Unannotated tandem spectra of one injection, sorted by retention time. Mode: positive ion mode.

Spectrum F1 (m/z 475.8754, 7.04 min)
100.111;1000
101.114;75
112.086;144
114.090;106
128.106;205
133.085;73
142.086;265
156.101;503
185.165;92
199.180;99
210.148;91
213.159;115
224.164;82
227.175;178
234.183;70
239.187;118
241.191;99
269.186;87
283.202;74
290.725;126
297.734;88
326.244;110
340.259;514
341.262;99
354.275;544
354.777;78
355.278;90
361.283;60
368.290;155
370.262;89
377.269;93
417.825;213
418.326;92
433.812;102
434.312;60
467.359;67

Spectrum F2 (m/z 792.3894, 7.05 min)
124.080;74
130.065;258
131.068;56
133.085;318
144.074;92
159.092;310
166.090;118
177.113;105
187.087;49
188.103;98
201.124;48
210.117;84
232.130;50
253.097;76
254.143;40
260.139;52
263.142;61
270.124;137
284.124;60
296.124;225
312.134;165
330.145;94
387.167;50
395.172;42
403.197;43
413.182;1000
414.185;250
431.193;306
432.194;69
512.250;728
513.253;229
514.258;45
530.260;279
531.263;77
643.343;66

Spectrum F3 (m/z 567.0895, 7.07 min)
102.066;518
117.089;55
124.080;418
131.070;50
133.085;1000
134.089;54
144.077;104
146.093;343
155.098;381
160.042;66
166.091;62
168.107;118
175.097;49
177.112;672
178.116;42
188.103;71
190.120;94
199.125;282
210.116;42
212.133;73
219.122;44
221.138;274
243.152;248
254.145;41
265.164;111
279.841;60
309.190;100
326.242;52
340.259;76
354.275;64
423.315;54
433.350;71

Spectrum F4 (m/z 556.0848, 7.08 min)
100.111;131
102.066;525
117.091;161
124.080;632
131.117;160
133.085;1000
134.088;147
142.085;104
144.075;93
146.094;626
155.099;294
156.101;173
160.043;89
166.090;143
168.107;242
177.112;859
188.102;124
199.124;271
221.138;343
227.175;89
232.129;123
243.152;301
244.200;106
254.144;97
265.166;136
290.725;201
326.244;333
340.261;220
347.268;239
354.274;141
412.323;113
415.674;94
435.823;254
436.323;195
513.426;179
553.924;88

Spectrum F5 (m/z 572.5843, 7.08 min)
102.067;590
117.090;73
124.080;698
131.069;107
133.086;1000
144.076;158
146.093;458
155.099;409
160.043;162
166.090;171
168.105;201
175.097;58
177.112;801
188.102;170
190.120;107
199.125;277
210.117;65
213.160;59
221.138;469
243.150;128
254.142;118
265.165;177
279.823;64
309.186;77
354.275;133
428.815;108
429.315;79
433.350;297
433.854;138
435.824;168
436.326;84
512.431;86
568.419;129
568.917;136
569.889;162
570.396;110

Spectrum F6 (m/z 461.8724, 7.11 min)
100.111;760
101.114;52
114.090;75
128.106;103
142.086;158
156.101;230
199.180;63
202.191;47
210.149;89
213.159;85
216.207;342
217.210;50
224.164;79
227.175;208
234.183;170
241.191;88
290.725;353
291.227;126
297.733;209
298.235;68
304.741;54
326.244;42
340.259;282
341.263;58
354.275;1000
354.777;284
355.278;133
361.284;76
368.291;79
417.825;553
418.327;264
418.828;78
453.343;57

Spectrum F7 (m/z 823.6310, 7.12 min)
100.111;203
133.085;73
142.086;41
156.101;46
177.112;41
185.164;48
196.133;50
210.148;242
213.159;161
224.164;135
227.175;78
326.243;1000
327.246;197
340.259;578
341.263;127
354.275;133
453.344;641
454.347;199
467.359;149
580.441;481
581.445;158
693.525;125
694.529;47

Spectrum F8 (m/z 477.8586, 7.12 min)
100.111;1000
101.114;66
112.086;111
118.067;61
128.106;216
142.086;112
156.101;483
185.165;68
213.160;85
216.207;128
224.164;121
225.171;72
227.176;90
234.183;63
239.186;75
241.191;75
250.169;63
283.201;101
297.733;123
304.741;81
306.711;139
313.719;73
340.259;348
341.263;73
354.275;254
355.278;59
361.283;133
368.291;135
370.261;276
370.763;126
372.231;71
382.306;89
424.833;133
425.334;71
433.812;220
434.313;100

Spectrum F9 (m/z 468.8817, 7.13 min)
100.111;1000
101.114;62
128.106;126
156.101;294
185.165;42
199.180;41
202.191;157
213.160;51
216.207;237
224.164;185
227.176;56
234.183;187
241.191;166
255.207;51
283.201;49
297.733;385
298.234;136
304.741;241
305.243;91
340.259;302
341.263;55
354.275;225
361.283;505
361.785;202
362.286;55
368.291;378
368.793;141
369.294;43
382.306;67
424.833;511
425.335;258
425.836;60
467.359;108

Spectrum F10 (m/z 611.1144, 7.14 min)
102.066;344
117.090;77
124.079;460
131.069;68
133.085;1000
134.089;53
144.075;82
146.093;307
155.098;354
166.090;66
168.107;170
177.112;684
188.103;93
190.120;133
199.126;251
221.139;302
232.130;50
243.151;197
265.164;128
287.177;54
309.190;86
468.883;42
469.382;44

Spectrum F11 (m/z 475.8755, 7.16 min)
100.111;1000
112.086;172
114.090;63
128.106;240
142.086;113
156.101;490
185.165;68
199.180;70
213.160;82
216.207;104
224.164;137
225.170;75
227.176;110
234.184;89
239.186;153
241.191;90
250.170;63
255.206;72
283.201;113
297.734;191
304.741;109
306.712;103
313.719;61
340.259;450
354.275;319
361.283;230
361.784;62
368.290;180
370.262;193
370.764;71
382.306;131
424.833;241
425.335;77
433.811;144
434.313;72
467.359;73

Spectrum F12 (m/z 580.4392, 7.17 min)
100.111;1000
102.066;448
104.052;110
113.036;79
114.036;82
114.090;115
117.089;116
124.079;370
128.106;264
129.102;144
130.105;83
133.086;734
142.086;115
146.094;223
155.098;113
156.101;302
177.112;256
185.165;96
199.178;105
210.148;102
213.197;105
221.140;89
227.176;88
241.193;107
257.198;98
303.097;272
304.741;79
326.247;106
340.261;194
368.288;111
369.293;90
441.359;72
453.348;105
458.830;77
512.429;219
576.899;117

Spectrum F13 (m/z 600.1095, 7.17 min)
102.066;60
124.080;50
133.085;123
177.112;100
213.160;59
326.244;1000
327.246;175
340.260;56
439.328;288
440.331;83

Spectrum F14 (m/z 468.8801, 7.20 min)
100.111;1000
101.114;65
128.106;115
142.086;60
156.101;284
199.180;58
202.191;47
210.149;60
216.207;416
217.210;49
224.164;171
227.175;89
234.183;261
241.191;157
283.201;50
297.733;579
298.234;197
298.736;45
304.741;163
305.242;59
340.259;255
341.262;48
354.275;341
355.278;66
361.283;922
361.784;345
362.286;91
368.291;182
368.792;44
382.306;45
424.832;645
425.334;321
425.836;84
467.359;151

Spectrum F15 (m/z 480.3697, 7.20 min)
100.111;1000
101.114;58
112.086;158
114.090;48
128.106;235
142.085;126
156.101;571
157.105;47
185.165;43
199.180;100
210.149;48
213.159;58
224.164;125
225.170;50
227.175;133
234.183;92
239.186;168
241.191;120
255.207;57
269.186;65
283.201;120
297.733;176
298.235;69
304.741;79
340.259;333
341.262;62
354.275;448
355.278;87
361.283;296
361.784;130
368.290;188
382.306;91
424.833;256
425.334;129
467.359;76

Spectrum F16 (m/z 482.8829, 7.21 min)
100.111;1000
101.114;58
112.086;138
114.090;61
128.106;211
142.086;135
156.101;532
185.164;49
199.180;88
210.149;54
213.159;66
224.164;120
227.175;128
234.183;83
239.186;155
241.191;104
255.207;50
269.186;59
283.202;108
297.733;173
298.236;49
304.741;73
340.259;332
341.263;62
354.275;420
355.278;76
361.283;251
361.785;95
368.290;166
377.269;59
382.306;77
424.833;206
425.334;101
440.819;60
467.359;70
481.374;50

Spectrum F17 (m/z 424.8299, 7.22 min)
100.111;1000
101.114;122
104.051;52
114.090;170
118.067;172
128.106;133
129.102;232
131.117;564
142.086;158
156.101;255
210.148;140
213.158;69
224.165;82
227.176;96
241.191;51
243.162;177
244.201;388
245.132;48
245.207;67
250.168;200
255.207;43
257.196;45
299.704;75
306.711;432
307.214;128
326.244;99
340.259;104
341.264;47
354.276;70
358.215;207
363.253;416
363.753;173
364.254;48
372.231;161
382.305;46
423.310;92

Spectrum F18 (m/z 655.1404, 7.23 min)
102.066;444
111.071;49
117.090;79
124.080;471
131.070;64
133.086;1000
134.089;83
144.076;90
146.093;370
155.098;287
160.042;42
166.090;99
168.107;271
175.096;58
177.112;671
188.102;79
190.119;102
199.125;344
210.117;71
212.132;87
221.138;417
232.130;83
243.151;215
254.142;80
265.165;190
279.840;60
309.192;65
326.244;255
327.248;44
439.326;107

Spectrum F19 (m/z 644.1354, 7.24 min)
102.066;98
124.080;205
133.085;394
144.076;55
146.093;104
155.098;108
168.107;68
177.112;236
188.103;45
190.120;44
199.126;75
221.138;129
243.151;42
265.163;49
326.243;1000
327.245;176
439.328;681
440.332;197

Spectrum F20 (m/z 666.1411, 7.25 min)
102.066;278
117.091;100
124.080;458
131.069;60
133.085;1000
134.089;74
144.076;58
146.093;311
155.098;344
161.117;46
166.089;61
168.107;125
175.098;51
177.112;572
188.103;101
190.120;105
199.125;249
210.115;60
212.134;45
221.139;388
243.151;173
265.165;147
287.177;55
309.188;58
326.244;110
327.248;54

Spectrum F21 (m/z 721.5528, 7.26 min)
100.110;81
102.066;356
117.089;98
122.063;75
124.079;277
131.069;66
133.085;805
144.076;539
146.093;154
155.100;59
159.092;969
160.094;129
166.090;587
168.106;88
177.112;337
185.165;131
187.088;75
188.103;314
196.133;215
210.117;261
213.160;66
221.118;101
221.136;170
227.177;74
232.130;130
235.795;62
254.144;166
265.146;74
301.118;51
326.243;1000
345.170;105
373.165;115
388.166;295
406.181;56
439.327;387
552.412;192

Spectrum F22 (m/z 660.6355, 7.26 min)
102.066;440
117.089;172
124.080;433
131.070;69
133.085;1000
144.076;76
146.092;354
155.098;233
159.093;199
166.089;152
168.107;249
175.098;122
177.112;679
188.102;59
190.119;143
199.124;239
210.117;138
219.125;64
221.138;445
232.129;127
234.149;55
243.151;148
254.143;97
256.162;52
265.164;138
284.260;56
306.351;59
309.193;126
326.243;438
327.246;100
340.167;57
340.257;111
439.327;144
441.271;52
544.258;77
551.326;69

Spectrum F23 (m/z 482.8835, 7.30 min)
100.111;1000
101.114;59
102.066;62
112.086;60
114.090;49
124.080;57
128.106;177
133.085;74
142.085;97
156.101;381
199.180;78
216.207;119
224.164;111
227.175;112
239.186;87
241.191;89
250.169;79
283.201;84
297.733;50
304.741;74
313.719;155
314.220;58
340.259;229
354.275;319
355.278;65
361.283;74
368.291;198
377.269;287
377.771;111
382.306;61
386.247;60
424.833;57
431.841;62
440.819;175
441.320;86
481.375;47

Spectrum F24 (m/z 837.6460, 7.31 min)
100.111;719
101.114;50
142.086;42
156.102;85
199.181;69
210.149;231
213.160;95
224.164;237
225.169;42
227.175;147
241.191;43
340.259;1000
341.263;170
354.275;715
355.278;176
453.343;65
467.359;693
468.361;187
481.374;91
594.458;425
595.462;146
707.540;92
708.546;54

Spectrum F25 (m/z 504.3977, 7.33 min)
100.111;435
102.066;731
114.091;80
124.080;645
128.106;96
133.085;1000
134.088;69
142.086;150
144.076;108
146.093;317
155.098;293
156.101;199
166.090;91
168.106;144
177.112;438
188.103;97
199.125;105
202.191;150
213.159;120
216.207;116
221.139;144
227.175;124
283.717;88
290.725;99
326.243;230
340.259;353
341.263;63
354.275;193
396.802;224
397.303;72
403.810;285
404.313;113
453.342;67
460.351;298
460.855;149
467.360;76

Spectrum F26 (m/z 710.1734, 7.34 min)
102.066;322
117.090;89
124.079;356
131.069;129
133.086;1000
134.088;86
144.075;285
146.093;339
155.097;388
157.086;85
161.116;96
166.091;191
168.107;218
175.094;132
177.112;856
188.103;186
190.120;176
199.124;229
210.115;135
212.132;121
221.138;311
232.131;147
243.150;279
254.143;89
265.165;190
309.189;92
326.243;969
327.251;136
340.261;132
353.213;77
358.217;85
439.327;478
440.330;99
453.342;65
552.412;202
567.920;70

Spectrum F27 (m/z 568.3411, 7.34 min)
102.066;432
111.071;58
117.089;72
124.080;470
131.070;55
133.085;1000
134.088;69
144.076;146
146.093;326
155.098;374
166.090;110
168.107;100
175.097;53
177.112;599
178.115;55
188.103;133
190.120;62
199.125;235
210.117;102
221.137;284
232.129;97
243.152;134
254.141;82
265.165;129
276.154;45
287.171;46
309.189;45
565.980;97
566.315;56

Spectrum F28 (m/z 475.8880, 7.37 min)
100.111;959
101.114;63
128.106;99
156.101;250
199.180;57
216.207;406
217.210;44
224.164;179
227.175;75
241.191;302
255.207;46
283.202;58
304.741;538
305.242;202
305.744;41
311.749;40
354.275;440
355.278;83
368.291;1000
368.792;372
369.294;115
382.306;62
431.841;641
432.342;327
432.844;93
475.891;44

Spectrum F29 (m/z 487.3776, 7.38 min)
100.111;1000
101.114;62
112.086;122
128.106;217
156.101;532
199.180;82
224.164;125
227.175;114
239.186;159
241.191;142
255.207;67
283.201;130
304.741;189
305.243;69
340.260;162
354.275;499
355.278;102
368.291;386
368.793;111
369.295;48
382.306;132
431.841;215
432.342;104
481.375;74

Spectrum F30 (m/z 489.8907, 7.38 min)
100.111;1000
101.114;65
112.086;126
128.106;233
142.086;42
156.101;511
157.105;42
199.180;91
224.164;123
227.175;121
239.187;128
241.191;123
255.206;59
283.202;129
304.741;162
305.243;52
340.259;214
341.262;41
354.275;460
355.278;98
368.291;339
368.792;96
369.294;50
382.306;118
431.841;188
432.342;88
481.374;64
489.893;51

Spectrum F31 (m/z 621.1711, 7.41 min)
102.066;358
117.091;65
124.080;431
131.070;53
133.085;1000
134.089;53
144.076;143
146.093;331
155.098;332
166.090;166
168.107;197
177.112;553
178.116;40
188.103;134
190.121;93
199.125;222
210.116;100
212.132;47
221.139;289
232.130;86
243.151;121
254.142;71
265.165;161
276.155;41
309.190;67
353.218;45

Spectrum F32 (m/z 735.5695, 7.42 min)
100.110;296
102.067;328
111.071;69
114.090;134
117.090;86
122.063;103
124.079;426
128.106;78
130.065;87
131.069;80
133.085;1000
142.084;115
144.076;185
146.093;268
155.099;219
166.089;273
177.113;331
188.102;129
190.117;88
199.125;77
210.151;87
224.163;94
227.175;95
232.128;158
254.141;79
285.121;91
285.142;79
312.135;99
326.243;122
340.257;100
354.276;131
361.279;67
368.288;77
376.168;72
430.306;93
633.230;73

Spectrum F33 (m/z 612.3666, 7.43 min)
102.066;379
117.090;100
124.080;534
133.085;1000
134.089;99
144.076;190
146.093;406
155.098;358
159.092;257
166.090;200
168.107;197
177.112;698
178.116;70
188.103;149
190.120;130
199.125;261
210.116;101
221.138;267
232.130;99
241.118;269
243.152;122
265.165;136
285.124;260
302.150;729
303.152;117
312.134;458
313.138;91
340.259;310
354.274;107
373.166;124
427.198;127
453.343;73
470.220;92
498.213;314
499.218;84
585.281;143

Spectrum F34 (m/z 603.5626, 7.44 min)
100.110;42
102.066;407
113.059;53
117.090;136
124.080;485
131.071;72
133.085;1000
134.089;53
144.076;264
146.093;340
155.099;340
166.090;250
168.106;222
175.096;80
177.112;624
188.103;94
190.119;80
199.126;341
210.115;93
221.118;46
221.139;264
232.130;104
235.792;47
243.152;162
254.143;105
265.165;145
276.156;42
309.193;53
340.259;552
341.261;84
353.217;50
485.315;57
600.466;67

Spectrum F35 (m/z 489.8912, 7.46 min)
100.111;1000
101.114;58
102.066;64
118.067;41
124.080;52
128.106;178
133.085;75
142.086;76
156.101;398
199.181;94
216.207;89
224.164;105
227.175;131
239.187;52
241.191;73
255.207;45
257.177;68
283.202;92
304.740;56
320.728;127
321.229;59
340.259;226
341.262;43
354.275;436
355.278;87
368.291;191
376.810;42
382.306;74
384.277;226
384.778;90
386.247;69
431.840;54
447.827;140
448.328;67
489.894;84

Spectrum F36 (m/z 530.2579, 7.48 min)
100.111;1000
101.113;77
102.066;429
114.090;138
118.067;130
124.079;368
128.106;305
131.069;46
133.085;443
142.086;146
144.075;77
146.093;131
155.098;89
156.101;256
159.092;43
166.089;67
168.107;78
174.058;68
177.112;150
185.166;84
199.180;86
202.191;44
210.149;92
213.161;58
224.165;94
227.174;112
234.182;46
241.192;76
326.245;45
340.259;189
354.275;234
355.277;45
368.292;62
467.359;61
527.440;148

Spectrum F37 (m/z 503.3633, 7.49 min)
100.111;939
102.066;872
111.072;99
112.086;98
118.068;313
124.080;748
128.106;202
133.085;1000
144.076;150
146.093;403
155.098;323
156.102;424
166.090;113
168.107;155
177.112;566
199.125;108
221.138;173
224.164;115
227.175;85
231.153;171
239.186;124
257.176;86
259.147;150
279.169;96
283.201;107
320.727;186
354.275;114
368.291;84
372.232;222
382.307;96
384.278;172
384.778;115
386.247;375
387.250;90
447.827;182
448.328;97

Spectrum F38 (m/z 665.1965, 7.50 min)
100.111;82
102.066;344
117.090;92
124.080;407
133.085;1000
134.088;50
144.075;139
146.093;306
155.098;348
166.091;194
168.107;176
175.095;70
177.112;685
188.103;210
190.119;120
199.125;190
210.116;101
212.133;48
221.118;60
221.139;349
232.130;109
243.151;145
254.142;73
265.164;177
309.190;67
340.258;58
354.275;104
368.290;103
375.300;60
438.850;105
489.896;71
490.397;72
494.389;203
494.890;102
496.900;69
625.511;58

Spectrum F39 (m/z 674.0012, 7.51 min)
102.066;282
117.090;112
124.080;523
131.069;59
133.085;1000
134.089;63
144.076;227
146.093;331
155.098;280
159.101;43
166.091;253
168.107;167
175.098;41
177.112;593
178.116;52
188.104;193
190.120;127
199.126;234
210.116;112
212.135;74
219.121;51
221.139;294
232.129;142
235.793;43
243.150;116
254.143;73
265.166;130
276.156;56
301.843;45
309.191;87
326.245;49
328.223;51
340.260;54
353.217;56
354.275;44
441.306;48

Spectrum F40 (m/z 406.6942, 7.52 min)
95.084;321
100.111;1000
128.106;212
129.101;345
130.063;279
142.085;449
150.129;460
155.070;367
156.102;305
183.111;290
196.133;469
205.097;401
213.159;414
220.167;458
221.170;411
225.123;861
234.183;261
241.105;177
241.191;203
252.179;290
276.711;179
277.211;370
277.713;527
326.243;659
327.247;358
328.248;182
333.252;166
333.753;232
334.255;524
334.754;179
340.259;325
380.322;166
399.826;224
400.832;168
402.332;179
406.694;584

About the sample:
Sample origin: Photorhabdus or Xenorhabdus
Mass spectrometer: impact
Preparation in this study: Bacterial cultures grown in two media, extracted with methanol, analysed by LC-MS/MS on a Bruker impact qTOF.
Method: Bruker impact qTOF LC-MS/MS
Extract: methanol
Material: bacterial culture extract
Title: PhotoXeno Thai screen
Tags: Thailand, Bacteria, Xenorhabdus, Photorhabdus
